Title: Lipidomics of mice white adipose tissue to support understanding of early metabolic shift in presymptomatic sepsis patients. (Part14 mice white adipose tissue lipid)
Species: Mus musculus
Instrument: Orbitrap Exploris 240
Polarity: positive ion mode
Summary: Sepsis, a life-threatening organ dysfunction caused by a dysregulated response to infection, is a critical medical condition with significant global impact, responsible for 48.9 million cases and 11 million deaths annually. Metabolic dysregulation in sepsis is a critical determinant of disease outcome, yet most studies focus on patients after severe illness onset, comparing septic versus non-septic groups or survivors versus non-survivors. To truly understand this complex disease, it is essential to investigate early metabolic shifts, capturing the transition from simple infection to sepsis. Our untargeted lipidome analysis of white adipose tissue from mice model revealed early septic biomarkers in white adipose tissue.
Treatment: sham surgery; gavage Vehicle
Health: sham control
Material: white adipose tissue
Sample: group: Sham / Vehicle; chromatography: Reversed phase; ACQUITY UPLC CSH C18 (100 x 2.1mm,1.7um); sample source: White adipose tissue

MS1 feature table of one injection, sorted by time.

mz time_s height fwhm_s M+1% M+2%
610.541 601 2.7e6 9 41 10
1151.940 601 8.5e5 7 86 34
337.274 601 5.4e5 9 - -
1100.266 602 6.3e5 11 - -
285.242 603 6.0e5 9 20 -
548.475 603 4.6e5 9 25 -
565.483 603 4.5e5 9 35 -
638.572 603 4.3e5 8 41 -
1104.260 603 2.3e5 11 - -
1061.308 607 3.7e5 9 - -
1058.311 609 6.3e5 10 103 96
1002.246 609 8.3e5 11 94 99
760.237 610 6.0e5 11 63 48
1044.294 610 4.3e5 9 75 58
750.543 610 3.7e5 15 - -
733.621 611 8.1e5 8 34 11
1013.268 611 2.8e6 10 89 58
1012.267 611 2.7e6 10 - -
685.434 611 3.0e5 11 41 -
727.547 611 2.8e5 5 - -
1028.285 612 1.0e6 11 54 76
1026.282 612 1.0e6 10 - -
768.555 612 5.4e5 10 - -
670.241 612 2.7e5 33 - -
922.515 612 2.7e5 5 - -
682.487 612 2.3e5 5 - -
1040.301 613 1.0e6 13 91 -
1005.167 613 9.7e5 9 85 79
872.558 613 2.8e5 7 77 -
424.363 613 2.3e5 7 - -
1011.250 613 2.3e5 6 - -
1027.285 614 1.1e6 9 - -
797.592 614 9.4e5 5 98 -
945.576 614 7.0e5 12 43 -
839.568 614 5.3e5 6 83 -
990.185 614 5.1e5 8 86 44
1190.888 614 4.6e5 7 101 -
794.606 614 4.5e5 8 - -
769.557 614 4.0e5 7 - -
893.556 614 3.8e5 10 - -
512.416 614 3.4e5 8 - -
704.211 614 3.1e5 28 - -
546.525 614 3.0e5 10 - -
868.545 614 2.8e5 4 - -
809.084 614 8.0e5 9 - -
786.451 614 6.0e5 10 - -
971.561 614 5.1e5 6 - -
1009.162 614 4.5e5 7 - -
860.696 614 3.8e5 10 - -
968.214 614 3.4e5 12 82 93
1224.374 614 3.1e5 5 233 -
870.552 615 1.5e6 9 57 -
876.570 615 1.0e6 8 50 -
805.575 615 1.0e6 8 96 -
942.560 615 6.1e5 8 55 43
564.535 615 6.0e5 10 32 -
586.522 615 4.7e5 10 - -
906.547 615 3.3e5 11 - -
412.777 616 8.8e5 8 63 -
787.481 616 6.5e5 9 - -
203.081 616 4.8e5 5 - -
1013.563 616 4.8e5 8 - -
866.543 616 4.5e5 8 - -
860.522 616 4.1e5 8 - -
1190.386 616 3.5e5 5 - -
1198.375 616 3.4e5 7 167 -
843.086 616 2.9e5 7 - -
967.210 616 2.9e5 16 - -
1006.529 616 2.5e5 7 - -
726.541 616 6.8e5 8 - -
990.235 616 4.1e5 8 - -
892.544 616 3.8e5 16 - -
886.527 616 3.2e5 7 - -
724.534 616 3.1e5 7 - -
789.658 616 2.8e5 8 - -
596.223 616 2.6e5 26 - -
1042.297 617 8.9e5 14 74 -
844.652 617 8.7e5 10 75 36
798.594 617 4.4e5 8 - -
1044.276 617 3.0e5 10 - -
938.539 618 5.1e5 15 - -
804.489 618 2.3e5 18 - -
1399.074 618 1.4e6 7 115 54
371.241 618 3.4e5 16 - -
274.274 618 2.7e5 12 - -
809.656 618 2.5e5 9 - -
859.692 619 7.4e5 10 - -
1253.988 619 4.9e5 8 - -
848.518 619 2.8e5 17 - -
701.590 619 2.3e5 10 - -
679.471 620 2.0e6 7 - -
686.572 620 1.1e6 9 - -
633.461 620 3.8e5 6 - -
1088.248 620 3.7e5 10 75 -
808.533 620 2.7e5 5 - -
622.540 620 5.3e5 9 52 -
1086.250 620 3.7e5 10 - -
556.442 620 2.6e5 10 - -
651.541 620 2.5e5 7 - -
810.649 620 2.2e5 6 - -
663.496 621 2.9e6 10 56 14
635.541 621 5.2e5 7 - -
700.587 621 4.2e5 8 - -
1220.949 621 2.9e5 7 - -
718.538 622 3.2e6 10 43 11
1100.267 622 2.4e6 9 94 85
574.491 622 2.3e6 9 - -
311.258 622 1.7e6 8 22 -
638.563 622 1.2e6 9 - -
1074.234 622 7.4e5 11 - -
652.532 622 7.1e5 7 - -
687.575 622 4.9e5 9 - -
834.599 622 3.7e5 11 - -
629.195 622 2.9e5 8 - -
228.105 622 2.5e5 12 - -
337.274 622 2.1e6 9 23 -
665.591 622 7.8e5 8 - -
728.230 622 7.3e5 10 73 65
657.488 622 3.9e5 6 - -
476.307 622 2.4e5 30 - -
634.540 623 7.4e5 8 - -
236.168 623 3.3e5 12 - -
283.175 623 2.5e5 11 - -
600.467 623 2.4e5 8 - -
1075.232 624 6.2e5 7 48 -
639.566 624 2.9e5 7 - -
664.587 624 1.5e6 8 - -
632.458 624 9.1e5 11 - -
675.451 624 9.0e5 10 47 -
1072.234 624 8.6e5 9 90 -
575.494 624 5.8e5 10 - -
1087.250 624 3.9e5 9 - -
680.563 624 2.8e5 8 - -
743.437 625 4.3e5 9 45 -
258.097 625 2.3e5 13 - -
512.416 626 2.7e5 10 - -
344.228 626 2.2e5 8 - -
802.285 627 1.2e6 9 62 53
982.313 627 6.6e5 10 89 103
778.251 627 3.0e6 9 40 -
1132.200 627 3.2e5 5 103 -
1162.232 628 8.3e5 10 87 -
927.254 628 7.5e5 14 - -
1160.231 628 7.2e5 9 - -
1134.201 628 3.8e5 5 - -
1105.171 629 1.1e6 9 102 65
1104.172 629 9.3e5 10 - -
956.281 629 4.2e5 5 - -
955.281 629 3.6e5 7 - -
762.235 629 2.3e5 7 - -
858.148 629 8.2e5 9 - -
288.922 629 2.2e5 10 - -
239.149 630 2.4e5 12 - -
876.266 631 2.4e6 9 - -
877.268 631 2.3e6 9 - -
855.150 631 1.9e6 9 81 72
890.283 631 1.0e6 8 71 61
1161.233 631 8.5e5 9 - -
780.249 631 4.9e5 7 - -
388.254 631 3.2e5 12 - -
821.192 631 9.2e5 10 - -
839.174 631 6.2e5 7 82 75
703.214 631 3.9e5 99 - -
718.575 632 1.0e6 10 - -
744.260 632 1.0e6 9 72 52
859.147 632 5.2e5 6 - -
860.236 633 6.5e5 10 - -
928.250 633 5.9e5 11 - -
463.130 633 4.8e5 6 - -
878.266 633 1.5e6 9 55 -
745.622 633 1.5e6 12 - -
1012.304 633 1.2e6 8 - -
1024.304 633 6.4e5 10 - -
867.249 633 5.2e5 8 - -
820.193 634 1.7e6 11 - -
445.120 634 6.0e5 20 - -
227.452 634 6.0e5 12 - -
1033.316 634 5.8e5 8 - -
415.037 634 4.9e5 13 - -
1039.315 635 2.6e6 9 - -
355.070 635 2.5e6 10 34 24
964.252 635 2.1e6 7 - -
966.248 635 1.5e6 7 - -
1000.463 635 1.1e6 10 - -
1007.285 635 1.1e6 8 - -
225.043 635 8.9e5 9 - -
360.362 635 8.4e5 18 - -
249.826 635 7.1e5 10 - -
1061.348 635 6.9e5 5 - -
684.556 635 2.6e6 9 38 -
203.086 635 2.0e6 11 - -
1013.305 635 1.2e6 8 84 48
999.115 635 1.2e6 10 94 -
1024.217 635 1.1e6 8 - -
508.582 635 8.9e5 7 - -
308.026 635 8.1e5 8 - -
250.076 635 6.6e5 10 - -
791.539 635 6.0e5 11 - -
719.578 635 5.8e5 11 - -
983.264 635 5.4e5 10 - -
